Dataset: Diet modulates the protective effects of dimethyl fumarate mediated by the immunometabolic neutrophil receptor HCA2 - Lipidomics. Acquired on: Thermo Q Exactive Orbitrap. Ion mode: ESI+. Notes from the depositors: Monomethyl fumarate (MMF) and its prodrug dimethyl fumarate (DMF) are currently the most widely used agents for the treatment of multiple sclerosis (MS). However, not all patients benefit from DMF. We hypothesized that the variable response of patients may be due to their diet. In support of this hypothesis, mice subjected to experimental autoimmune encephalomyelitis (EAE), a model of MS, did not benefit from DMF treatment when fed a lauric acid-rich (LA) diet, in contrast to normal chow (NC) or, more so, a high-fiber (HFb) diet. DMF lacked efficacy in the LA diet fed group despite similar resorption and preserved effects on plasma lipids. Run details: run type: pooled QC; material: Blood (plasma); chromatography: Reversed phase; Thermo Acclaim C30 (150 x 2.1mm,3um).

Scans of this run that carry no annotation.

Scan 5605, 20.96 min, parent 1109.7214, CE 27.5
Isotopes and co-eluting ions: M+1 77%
* m/z: 87.9247 | ab: 18
* m/z: 90.9770 | ab: 68
* m/z: 91.9526 | ab: 100
* m/z: 126.8555 | ab: 19
* m/z: 156.0397 | ab: 17
* m/z: 158.9647 | ab: 74
* m/z: 175.1542 | ab: 16
* m/z: 225.8444 | ab: 18
* m/z: 382.0683 | ab: 25
* m/z: 582.0440 | ab: 24

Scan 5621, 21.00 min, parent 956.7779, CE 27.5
* m/z: 91.9520 | ab: 100
* m/z: 264.0515 | ab: 20
* m/z: 495.9676 | ab: 23
* m/z: 498.4956 | ab: 22
* m/z: 865.2313 | ab: 22
* m/z: 956.7686 | ab: 71

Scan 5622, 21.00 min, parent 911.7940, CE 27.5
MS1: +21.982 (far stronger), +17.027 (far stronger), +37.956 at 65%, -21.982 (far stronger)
* m/z: 80.9836 | ab: 12
* m/z: 81.8919 | ab: 12
* m/z: 91.9493 | ab: 100
* m/z: 91.9557 | ab: 29
* m/z: 247.9824 | ab: 15
* m/z: 248.8118 | ab: 14
* m/z: 467.8582 | ab: 19
* m/z: 606.5502 | ab: 20
* m/z: 628.5315 | ab: 18
* m/z: 667.4135 | ab: 15
* m/z: 697.3511 | ab: 15
* m/z: 758.1490 | ab: 15
* m/z: 911.7874 | ab: 82

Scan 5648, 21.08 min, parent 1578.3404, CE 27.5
* m/z: 351.2299 | ab: 3
* m/z: 577.5195 | ab: 12
* m/z: 578.5256 | ab: 5
* m/z: 599.5027 | ab: 17
* m/z: 600.5065 | ab: 8
* m/z: 603.5328 | ab: 6
* m/z: 604.5413 | ab: 4
* m/z: 625.5214 | ab: 10
* m/z: 626.5241 | ab: 6
* m/z: 719.5762 | ab: 3
* m/z: 720.5803 | ab: 2
* m/z: 881.7598 | ab: 100
* m/z: 882.5836 | ab: 3
* m/z: 882.7623 | ab: 96

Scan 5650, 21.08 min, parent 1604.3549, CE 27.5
* m/z: 198.7934 | ab: 4
* m/z: 230.0983 | ab: 5
* m/z: 244.2826 | ab: 5
* m/z: 459.5160 | ab: 6
* m/z: 580.7656 | ab: 6
* m/z: 603.5386 | ab: 18
* m/z: 604.5490 | ab: 7
* m/z: 625.5190 | ab: 22
* m/z: 626.5219 | ab: 15
* m/z: 664.7715 | ab: 6
* m/z: 693.7700 | ab: 6
* m/z: 750.4286 | ab: 7
* m/z: 907.7745 | ab: 100
* m/z: 908.7761 | ab: 98

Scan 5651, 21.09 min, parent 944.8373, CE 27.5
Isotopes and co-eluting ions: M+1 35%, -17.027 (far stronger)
* m/z: 91.9485 | ab: 100
* m/z: 91.9545 | ab: 68
* m/z: 125.1686 | ab: 47
* m/z: 196.9741 | ab: 40
* m/z: 250.2960 | ab: 45
* m/z: 329.2915 | ab: 38
* m/z: 395.1530 | ab: 41
* m/z: 687.9462 | ab: 45
* m/z: 916.0658 | ab: 47
* m/z: 933.6678 | ab: 49

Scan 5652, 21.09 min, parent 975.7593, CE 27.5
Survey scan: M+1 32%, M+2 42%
* m/z: 68.0034 | ab: 4
* m/z: 91.9527 | ab: 20
* m/z: 100.8636 | ab: 5
* m/z: 266.0485 | ab: 5
* m/z: 496.6833 | ab: 5
* m/z: 603.5304 | ab: 10
* m/z: 625.4222 | ab: 5
* m/z: 625.5142 | ab: 27
* m/z: 777.9300 | ab: 4
* m/z: 907.6044 | ab: 6
* m/z: 907.7766 | ab: 100

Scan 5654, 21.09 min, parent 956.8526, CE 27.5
* m/z: 67.0546 | ab: 38
* m/z: 81.0701 | ab: 79
* m/z: 83.0858 | ab: 46
* m/z: 91.9525 | ab: 100
* m/z: 95.0860 | ab: 91
* m/z: 96.0890 | ab: 30
* m/z: 97.1012 | ab: 38
* m/z: 121.1019 | ab: 27
* m/z: 123.1180 | ab: 25
* m/z: 133.1026 | ab: 26
* m/z: 135.1187 | ab: 32
* m/z: 505.9563 | ab: 27
* m/z: 657.5736 | ab: 53
* m/z: 659.5862 | ab: 26

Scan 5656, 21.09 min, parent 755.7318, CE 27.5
* m/z: 64.0407 | ab: 17
* m/z: 71.9357 | ab: 20
* m/z: 77.0016 | ab: 20
* m/z: 91.9520 | ab: 100
* m/z: 133.0030 | ab: 21
* m/z: 253.0483 | ab: 22
* m/z: 393.1341 | ab: 23

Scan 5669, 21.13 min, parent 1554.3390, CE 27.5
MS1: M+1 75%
* m/z: 190.3221 | ab: 3
* m/z: 223.3958 | ab: 4
* m/z: 231.7701 | ab: 4
* m/z: 236.4231 | ab: 4
* m/z: 418.4998 | ab: 4
* m/z: 578.5316 | ab: 5
* m/z: 603.5405 | ab: 10
* m/z: 625.5220 | ab: 17
* m/z: 855.7476 | ab: 15
* m/z: 856.7476 | ab: 23
* m/z: 857.7442 | ab: 9
* m/z: 907.7750 | ab: 100
* m/z: 1023.8744 | ab: 5
* m/z: 1197.2416 | ab: 5

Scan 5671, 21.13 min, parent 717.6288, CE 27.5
* m/z: 75.0264 | ab: 12
* m/z: 91.9519 | ab: 100
* m/z: 93.0370 | ab: 25
* m/z: 255.9139 | ab: 13
* m/z: 260.3261 | ab: 15
* m/z: 371.3569 | ab: 21
* m/z: 466.2458 | ab: 13

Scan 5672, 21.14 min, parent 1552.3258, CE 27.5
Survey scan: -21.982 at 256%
* m/z: 144.2007 | ab: 4
* m/z: 207.4188 | ab: 5
* m/z: 261.8490 | ab: 7
* m/z: 331.2662 | ab: 7
* m/z: 378.5655 | ab: 7
* m/z: 577.5226 | ab: 16
* m/z: 599.5034 | ab: 17
* m/z: 722.6568 | ab: 9
* m/z: 855.7440 | ab: 100
